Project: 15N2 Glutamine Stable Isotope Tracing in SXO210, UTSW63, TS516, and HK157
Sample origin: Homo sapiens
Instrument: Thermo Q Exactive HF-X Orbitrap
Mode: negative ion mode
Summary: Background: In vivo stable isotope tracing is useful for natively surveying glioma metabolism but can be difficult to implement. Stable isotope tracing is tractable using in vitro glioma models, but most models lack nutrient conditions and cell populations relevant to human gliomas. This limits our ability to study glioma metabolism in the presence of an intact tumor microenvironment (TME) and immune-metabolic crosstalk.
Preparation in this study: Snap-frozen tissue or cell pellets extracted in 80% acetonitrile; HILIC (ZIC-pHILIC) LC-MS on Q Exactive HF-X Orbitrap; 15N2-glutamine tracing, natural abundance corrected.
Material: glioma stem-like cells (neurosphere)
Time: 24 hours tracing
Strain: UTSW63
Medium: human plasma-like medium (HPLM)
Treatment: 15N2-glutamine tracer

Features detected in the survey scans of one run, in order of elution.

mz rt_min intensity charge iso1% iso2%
155.037 11.22 3.7e4 - - -
80.012 11.22 3.6e4 - - -
157.062 11.26 3.2e4 - - -
426.961 11.28 3.9e4 - - -
119.037 11.28 3.7e4 - - -
316.890 11.28 3.3e4 - - -
204.970 11.32 1.7e5 - - -
141.047 11.32 5.4e4 - - -
119.059 11.32 5.1e4 - - -
116.952 11.34 5.6e4 - - -
366.986 11.34 5.1e4 - - -
276.943 11.34 3.8e4 - - -
141.013 11.34 3.7e4 - - -
260.918 11.34 3.2e4 - - -
344.958 11.36 1.0e5 - - -
193.026 11.36 4.8e4 - - -
76.970 11.38 1.5e5 - - -
400.924 11.38 4.3e4 - - -
360.932 11.39 6.0e4 - - -
172.915 11.39 3.8e4 - - -
368.976 11.39 3.4e4 - - -
143.991 11.41 6.1e4 - - -
141.020 11.41 4.2e4 - - -
161.959 11.43 1.5e5 - - -
188.970 11.43 1.2e5 - - -
321.037 11.43 3.9e4 - - -
146.966 11.45 6.2e4 - - -
176.983 11.45 4.1e4 - - -
95.986 11.45 3.3e4 - - -
194.900 11.49 4.2e4 - - -
109.942 11.49 3.3e4 - - -
390.888 11.49 3.3e4 - - -
521.983 11.51 7.6e4 - - -
184.938 11.53 5.8e4 - - -
262.955 11.55 2.5e5 - - -
402.994 11.55 6.2e4 - - -
271.472 11.55 3.6e4 - - -
234.015 11.55 3.5e4 - - -
579.027 11.57 2.5e5 1 21 -
223.020 11.57 1.0e5 - - -
159.066 11.57 4.2e4 - - -
192.955 11.57 4.0e4 - - -
158.970 11.59 1.2e5 - - -
289.010 11.59 6.4e4 - - -
601.009 11.59 5.1e4 - - -
298.931 11.59 3.6e4 - - -
96.977 11.61 5.3e4 - - -
638.965 11.61 4.0e4 - - -
622.991 11.61 3.4e4 - - -
185.154 11.61 3.2e4 - - -
194.900 11.63 4.8e4 - - -
172.953 11.63 3.2e4 - - -
174.992 11.65 5.4e4 - - -
338.988 11.65 3.6e4 - - -
236.861 11.65 3.3e4 - - -
318.921 11.67 8.5e4 - - -
180.952 11.67 6.2e4 - - -
137.003 11.69 5.6e5 - - -
116.951 11.69 8.0e4 - - -
194.955 11.69 7.3e4 - - -
89.014 11.69 4.6e4 - - -
339.199 11.69 3.2e4 - - -
76.970 11.73 1.5e5 - - -
116.025 11.73 1.3e5 - - -
159.031 11.73 4.7e4 - - -
125.001 11.73 3.7e4 - - -
269.212 11.73 3.5e4 - - -
119.010 11.75 6.0e4 - - -
119.059 11.80 5.7e4 - - -
131.082 11.82 8.5e4 - - -
141.047 11.82 5.8e4 - - -
213.085 11.82 4.9e4 - - -
185.010 11.84 5.2e5 - - -
96.977 11.86 5.1e4 - - -
374.919 11.86 3.8e4 - - -
178.903 11.86 3.6e4 - - -
136.999 11.88 4.3e5 - - -
311.914 11.88 3.8e4 - - -
239.059 11.88 3.3e4 - - -
248.057 11.90 4.1e4 - - -
594.825 11.90 3.8e4 - - -
169.031 11.90 3.4e4 - - -
141.020 11.92 4.3e4 - - -
94.030 11.92 3.5e4 - - -
384.951 11.94 6.1e4 - - -
433.015 11.94 3.3e4 - - -
360.989 11.94 3.2e4 - - -
137.003 11.96 7.0e5 - - -
176.010 11.98 2.7e5 - - -
112.051 12.00 4.8e4 - - -
96.977 12.00 4.4e4 - - -
177.040 12.00 4.0e4 - - -
120.035 12.00 3.2e4 - - -
428.837 12.02 4.8e4 - - -
185.154 12.02 3.2e4 - - -
88.048 12.04 3.8e4 - - -
538.860 12.04 3.8e4 - - -
155.037 12.04 3.6e4 - - -
116.926 12.06 7.7e4 - - -
176.895 12.06 7.7e4 - - -
